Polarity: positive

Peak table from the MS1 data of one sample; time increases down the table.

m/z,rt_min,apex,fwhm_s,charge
522.490,17.72,3.3e1,3,-
1518.684,17.72,3.1e1,6,-
508.928,17.72,2.3e1,6,-
567.898,17.72,2.2e1,4,-
701.671,17.72,2.1e1,5,-
666.804,17.72,5.8e1,5,-
668.628,17.72,4.4e1,7,-
643.590,17.72,4.0e1,4,-
673.613,17.72,3.8e1,6,-
601.530,17.72,3.6e1,9,-
703.861,17.72,3.5e1,7,-
446.878,17.72,3.3e1,5,-
537.509,17.72,2.6e1,5,-
772.828,17.72,2.2e1,6,-
462.852,17.72,1.9e1,4,-
607.580,17.73,6.6e1,6,-
656.602,17.73,4.7e1,4,-
642.581,17.73,4.3e1,4,-
573.500,17.73,3.3e1,6,-
1346.692,17.73,2.8e1,5,-
625.544,17.73,2.5e1,3,-
658.610,17.74,6.1e1,5,-
1006.748,17.74,5.6e1,10,-
945.823,17.74,5.1e1,4,-
1013.811,17.74,5.0e1,7,-
575.519,17.74,4.2e1,6,-
577.532,17.74,3.7e1,8,-
549.507,17.74,3.6e1,5,-
561.500,17.74,3.4e1,9,-
669.609,17.74,3.1e1,4,-
215.122,17.74,2.8e1,6,-
685.627,17.74,2.5e1,4,-
326.869,17.74,2.3e1,5,-
521.479,17.74,2.3e1,6,-
916.845,17.74,1.8e1,2,-
635.612,17.75,6.2e1,9,-
623.599,17.75,5.7e1,4,-
401.929,17.75,5.5e1,5,-
645.590,17.75,5.3e1,4,-
877.845,17.75,5.1e1,10,-
526.533,17.75,4.2e1,4,-
553.539,17.75,3.7e1,8,-
551.531,17.75,3.5e1,9,-
625.636,17.75,3.0e1,5,-
1421.780,17.75,3.0e1,4,-
641.565,17.75,3.0e1,3,-
839.818,17.75,2.8e1,6,-
525.509,17.75,2.7e1,9,-
1058.766,17.75,2.4e1,6,-
545.474,17.75,2.2e1,11,-
682.628,17.76,5.9e1,4,-
621.605,17.76,5.8e1,6,-
686.638,17.76,5.3e1,12,-
640.600,17.76,5.0e1,5,-
647.615,17.76,4.8e1,7,-
615.554,17.76,4.4e1,8,-
536.514,17.76,4.4e1,5,-
533.476,17.76,3.3e1,6,-
611.623,17.76,3.1e1,4,-
496.482,17.76,2.7e1,8,-
841.798,17.76,2.5e1,8,-
1100.748,17.76,1.8e1,5,-
605.563,17.77,5.9e1,4,3
538.525,17.77,5.3e1,3,-
567.565,17.77,4.7e1,4,-
548.509,17.77,4.2e1,6,-
653.571,17.77,3.7e1,5,-
413.263,17.77,3.4e1,10,-
535.482,17.77,2.6e1,5,-
541.546,17.77,2.3e1,13,-
660.635,17.78,6.7e1,3,1
616.565,17.78,6.6e1,8,-
688.659,17.78,6.0e1,4,-
603.553,17.78,5.5e1,20,-
702.670,17.78,5.4e1,3,-
609.595,17.78,5.3e1,4,-
581.575,17.78,5.1e1,11,-
614.555,17.78,4.7e1,3,-
666.812,17.78,3.9e1,4,-
689.674,17.78,3.2e1,4,-
1113.731,17.78,3.0e1,5,-
617.561,17.78,4.9e1,4,-
524.513,17.78,4.6e1,6,-
574.525,17.78,4.4e1,11,-
522.499,17.78,4.3e1,7,-
539.521,17.78,2.9e1,4,-
678.675,17.80,6.1e1,2,-
718.687,17.80,5.7e1,4,-
305.876,17.82,6.6e1,2,-
312.888,17.82,5.5e1,2,-
713.550,17.82,2.3e1,4,-
138.976,17.83,5.0e1,4,-
124.954,17.83,2.3e1,5,-
391.785,17.84,2.9e1,6,-
283.905,17.84,2.6e1,5,-
239.888,17.85,6.4e1,7,-
358.809,17.85,5.3e1,6,-
183.968,17.85,3.2e1,8,-
129.952,17.85,1.7e1,6,-
342.806,17.86,3.6e1,5,-
354.826,17.87,4.8e1,3,-
124.958,17.87,2.3e1,5,-
460.722,17.87,1.6e1,4,-
354.834,17.88,6.5e1,4,-
370.834,17.88,4.2e1,5,-
429.736,17.88,3.7e1,4,-
427.743,17.88,3.2e1,4,-
446.709,17.88,2.8e1,4,-
217.859,17.88,2.6e1,5,-
544.668,17.88,1.7e1,5,-
139.464,17.88,1.6e1,4,-
172.956,17.88,4.7e1,4,-
312.807,17.88,3.6e1,5,-
212.882,17.88,3.2e1,6,-
374.786,17.88,3.1e1,4,-
525.674,17.88,2.9e1,3,-
475.729,17.88,1.9e1,5,-
339.814,17.88,1.8e1,4,-
139.921,17.88,1.5e1,4,-
200.996,17.88,1.4e1,5,-
423.768,17.89,2.6e1,5,-
131.929,17.90,3.2e1,6,-
293.856,17.90,2.7e1,3,-
109.019,17.90,1.8e1,9,-
325.825,17.90,1.7e1,3,-
270.888,17.91,5.3e1,5,-
125.962,17.91,2.5e1,6,-
169.977,17.92,6.2e1,12,-
420.786,17.92,3.4e1,6,-
127.966,17.92,1.8e1,8,-
160.956,17.92,1.7e1,5,-
156.966,17.93,3.9e1,14,-
126.963,17.93,3.6e1,5,-
246.860,17.93,3.0e1,6,-
300.894,17.93,2.7e1,5,-
304.880,17.93,2.4e1,4,-
117.934,17.93,2.4e1,11,-
159.966,17.94,5.9e1,16,-
408.788,17.94,4.4e1,2,-
146.973,17.94,2.0e1,3,-
302.881,17.94,1.5e1,4,-
171.993,17.94,5.9e1,14,-
127.455,17.94,1.6e1,13,-
112.957,17.96,4.8e1,14,-
163.993,17.96,1.4e1,2,-
500.755,17.97,1.5e1,4,-
457.751,17.97,1.4e1,6,-
122.965,17.97,1.3e1,7,-
110.518,17.98,2.8e1,13,-
350.863,17.98,2.6e1,9,-
144.980,17.98,2.5e1,4,-
451.778,17.98,1.7e1,5,-
578.646,17.98,1.7e1,6,-
210.924,17.99,5.0e1,10,-
131.970,17.99,2.7e1,6,-
133.970,17.99,2.7e1,9,-
223.910,17.99,2.2e1,4,-
203.397,17.99,1.4e1,4,-
147.967,17.99,6.0e1,14,-
138.991,17.99,2.0e1,6,-
185.959,18.00,5.2e1,4,-
103.955,18.00,1.7e1,6,-
225.897,18.00,1.6e1,4,-
185.914,18.01,2.3e1,6,-
249.388,18.01,2.1e1,5,-
184.987,18.01,2.1e1,4,-
412.752,18.01,1.9e1,6,-
172.961,18.01,1.7e1,6,-
259.887,18.02,2.6e1,4,-
408.782,18.02,2.1e1,5,-
262.860,18.02,1.5e1,9,-
114.966,18.03,6.3e1,15,-
309.841,18.03,2.7e1,3,-
223.907,18.03,2.7e1,5,-
410.773,18.03,2.2e1,10,-
165.445,18.04,3.5e1,4,2
334.868,18.05,6.7e1,16,-
146.976,18.05,1.6e1,6,-
235.952,18.05,1.6e1,3,-
125.470,18.05,2.2e1,8,-
191.928,18.05,1.6e1,7,-
572.674,18.05,1.4e1,4,-
453.780,18.05,1.4e1,6,-
527.706,18.06,1.8e1,5,-
260.870,18.06,1.6e1,3,-
607.654,18.06,1.4e1,3,-
174.451,18.06,1.3e1,11,-
414.740,18.07,5.0e1,22,-
165.448,18.07,4.4e1,20,-
309.834,18.07,1.9e1,3,-
169.975,18.08,2.6e1,3,-
185.917,18.08,2.1e1,6,-
249.382,18.08,1.6e1,3,-
142.960,18.09,6.5e1,5,-
293.842,18.09,5.6e1,5,-
305.866,18.09,4.6e1,4,-
574.663,18.09,1.4e1,5,-
500.759,18.09,1.4e1,3,-
386.825,18.10,2.7e1,2,-
363.787,18.10,2.6e1,4,-
